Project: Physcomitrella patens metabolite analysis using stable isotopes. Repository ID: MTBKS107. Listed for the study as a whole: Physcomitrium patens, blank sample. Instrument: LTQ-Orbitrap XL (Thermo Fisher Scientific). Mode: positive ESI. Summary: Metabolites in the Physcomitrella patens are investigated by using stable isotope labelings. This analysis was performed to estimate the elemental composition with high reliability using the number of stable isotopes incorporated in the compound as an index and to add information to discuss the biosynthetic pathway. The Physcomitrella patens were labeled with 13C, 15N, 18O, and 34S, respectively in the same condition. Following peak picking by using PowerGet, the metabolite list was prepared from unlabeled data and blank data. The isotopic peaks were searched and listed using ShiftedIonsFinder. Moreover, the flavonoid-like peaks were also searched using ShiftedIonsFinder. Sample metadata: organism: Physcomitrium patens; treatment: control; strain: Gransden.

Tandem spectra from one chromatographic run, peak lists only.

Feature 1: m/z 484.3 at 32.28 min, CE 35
|m/z|Int.|
|---|---|
|231.0|15|
|247.9|5|
|249.0|100|
|266.7|6|
|282.1|28|
|284.1|11|
|304.8|11|
|392.6|4|
|465.1|8|
|466.2|12|

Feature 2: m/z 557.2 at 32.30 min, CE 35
|m/z|Int.|
|---|---|
|435.2|3|
|485.3|6|
|539.2|100|
|540.3|7|

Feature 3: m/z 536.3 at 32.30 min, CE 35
|m/z|Int.|
|---|---|
|500.3|5|
|518.3|100|

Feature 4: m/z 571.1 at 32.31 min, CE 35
|m/z|Int.|
|---|---|
|287.2|11|
|393.1|7|
|419.1|100|
|420.1|23|
|445.2|53|
|446.1|14|
|543.2|5|
|553.2|17|
|554.2|5|
|571.1|11|

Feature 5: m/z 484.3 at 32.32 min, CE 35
|m/z|Int.|
|---|---|
|230.9|15|
|248.4|20|
|249.0|100|
|266.9|6|
|282.1|34|
|284.0|15|
|304.8|14|
|465.2|10|
|466.2|25|
|467.3|5|

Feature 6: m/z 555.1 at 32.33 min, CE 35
|m/z|Int.|
|---|---|
|271.2|10|
|393.1|7|
|403.1|100|
|404.2|23|
|419.1|21|
|429.1|91|
|430.2|22|
|537.2|22|
|538.2|7|
|555.2|18|

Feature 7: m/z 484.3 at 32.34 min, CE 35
|m/z|Int.|
|---|---|
|231.1|21|
|248.9|88|
|250.1|87|
|282.2|38|
|283.2|20|
|284.1|14|
|305.6|19|
|403.9|12|
|467.3|100|
|476.3|14|

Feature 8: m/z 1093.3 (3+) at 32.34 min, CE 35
|m/z|Int.|
|---|---|
|976.6|34|
|1025.4|37|
|1026.3|36|
|1082.3|59|
|1117.9|46|
|1224.0|100|
|1280.5|52|
|1388.2|46|
|1488.9|40|
|1489.5|75|

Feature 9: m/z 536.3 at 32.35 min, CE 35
|m/z|Int.|
|---|---|
|374.1|5|
|389.5|4|
|455.0|8|
|490.6|5|
|500.7|5|
|504.3|3|
|518.2|100|
|527.1|4|

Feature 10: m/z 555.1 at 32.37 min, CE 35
|m/z|Int.|
|---|---|
|271.1|10|
|403.1|100|
|404.1|24|
|405.2|4|
|419.1|9|
|429.1|95|
|430.2|23|
|431.1|4|
|537.1|23|
|538.1|7|

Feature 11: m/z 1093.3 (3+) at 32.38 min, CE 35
|m/z|Int.|
|---|---|
|1025.5|43|
|1082.0|49|
|1118.2|37|
|1167.4|56|
|1223.9|100|
|1224.7|36|
|1280.7|64|
|1388.1|33|
|1489.1|88|
|1490.0|38|

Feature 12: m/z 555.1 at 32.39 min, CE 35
|m/z|Int.|
|---|---|
|271.2|12|
|403.1|47|
|404.2|100|
|405.1|17|
|429.1|32|
|430.1|91|
|431.1|20|
|537.6|13|
|538.3|20|
|555.1|13|

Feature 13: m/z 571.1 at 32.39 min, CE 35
|m/z|Int.|
|---|---|
|287.1|10|
|393.1|7|
|419.1|100|
|420.1|19|
|434.2|7|
|445.2|56|
|446.1|15|
|543.3|8|
|553.2|18|
|571.1|14|

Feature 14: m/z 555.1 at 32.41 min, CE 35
|m/z|Int.|
|---|---|
|271.2|12|
|403.2|99|
|404.1|24|
|419.1|7|
|429.1|100|
|430.1|22|
|431.1|4|
|481.3|5|
|537.1|24|
|538.2|8|

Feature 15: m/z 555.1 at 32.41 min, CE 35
|m/z|Int.|
|---|---|
|271.1|11|
|403.1|51|
|404.1|100|
|405.2|18|
|429.1|44|
|430.1|95|
|431.1|16|
|437.1|16|
|538.2|34|
|555.2|28|

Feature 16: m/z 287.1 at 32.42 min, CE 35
|m/z|Int.|
|---|---|
|111.0|9|
|132.1|7|
|200.2|10|
|227.2|7|
|228.2|5|
|229.2|53|
|231.1|56|
|241.1|13|
|269.2|100|
|287.1|8|

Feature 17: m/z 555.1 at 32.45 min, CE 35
|m/z|Int.|
|---|---|
|271.1|13|
|403.2|100|
|404.2|23|
|419.1|9|
|429.1|96|
|430.1|28|
|437.1|11|
|536.6|6|
|537.3|18|
|538.1|7|

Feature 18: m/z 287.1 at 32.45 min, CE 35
|m/z|Int.|
|---|---|
|86.0|7|
|111.1|6|
|132.2|11|
|182.2|8|
|200.2|9|
|229.3|44|
|231.1|74|
|241.2|15|
|269.2|100|
|287.1|9|

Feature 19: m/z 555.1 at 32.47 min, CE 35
|m/z|Int.|
|---|---|
|403.1|31|
|404.2|73|
|405.2|19|
|429.1|29|
|430.2|72|
|431.1|16|
|437.1|100|
|537.4|10|
|538.2|19|
|555.1|10|

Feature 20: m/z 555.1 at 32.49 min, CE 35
|m/z|Int.|
|---|---|
|271.2|11|
|403.1|100|
|404.1|22|
|405.2|9|
|419.0|13|
|429.2|94|
|430.2|23|
|437.1|42|
|537.2|21|
|538.2|10|

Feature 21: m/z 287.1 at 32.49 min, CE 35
|m/z|Int.|
|---|---|
|111.1|10|
|132.1|14|
|182.2|7|
|200.2|14|
|213.2|5|
|229.2|64|
|231.1|86|
|241.2|19|
|269.2|100|
|287.0|14|

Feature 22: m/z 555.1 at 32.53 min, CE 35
|m/z|Int.|
|---|---|
|271.1|15|
|403.2|100|
|404.1|24|
|405.2|25|
|419.1|11|
|429.1|94|
|430.2|25|
|431.2|18|
|437.1|60|
|537.2|25|

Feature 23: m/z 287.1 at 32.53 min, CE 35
|m/z|Int.|
|---|---|
|86.1|9|
|111.2|8|
|132.2|7|
|182.2|8|
|200.2|19|
|229.2|56|
|231.0|92|
|241.1|21|
|269.2|100|
|287.1|13|

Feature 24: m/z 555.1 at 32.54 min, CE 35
|m/z|Int.|
|---|---|
|379.2|17|
|405.1|56|
|406.3|8|
|420.2|27|
|430.4|6|
|431.2|38|
|437.1|100|
|438.1|13|
|513.3|11|
|539.1|16|

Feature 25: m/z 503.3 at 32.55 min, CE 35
|m/z|Int.|
|---|---|
|281.0|21|
|349.4|8|
|358.1|13|
|405.4|9|
|429.2|11|
|458.1|12|
|467.2|11|
|484.6|22|
|485.3|100|
|494.0|13|

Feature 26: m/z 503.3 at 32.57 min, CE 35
|m/z|Int.|
|---|---|
|275.5|8|
|281.3|13|
|323.1|17|
|358.1|8|
|401.2|6|
|439.2|6|
|467.2|6|
|484.6|17|
|485.2|100|
|493.9|11|

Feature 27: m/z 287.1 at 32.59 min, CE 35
|m/z|Int.|
|---|---|
|86.1|7|
|132.2|8|
|182.2|7|
|200.1|11|
|229.2|60|
|231.1|76|
|241.1|18|
|259.3|7|
|269.3|100|
|287.2|9|

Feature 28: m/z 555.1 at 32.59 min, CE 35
|m/z|Int.|
|---|---|
|271.1|12|
|393.2|6|
|403.1|100|
|404.1|24|
|419.1|19|
|429.1|100|
|430.1|24|
|537.2|24|
|538.2|6|
|555.1|16|

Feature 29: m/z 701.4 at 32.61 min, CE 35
|m/z|Int.|
|---|---|
|377.3|53|
|467.3|19|
|521.4|20|
|538.7|20|
|539.3|100|
|617.2|21|
|629.3|14|
|647.3|26|
|665.4|16|
|683.2|82|

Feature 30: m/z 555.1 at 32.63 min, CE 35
|m/z|Int.|
|---|---|
|271.2|9|
|403.2|100|
|404.2|24|
|419.2|16|
|429.1|92|
|430.1|28|
|481.2|5|
|537.1|25|
|538.2|7|
|555.1|17|
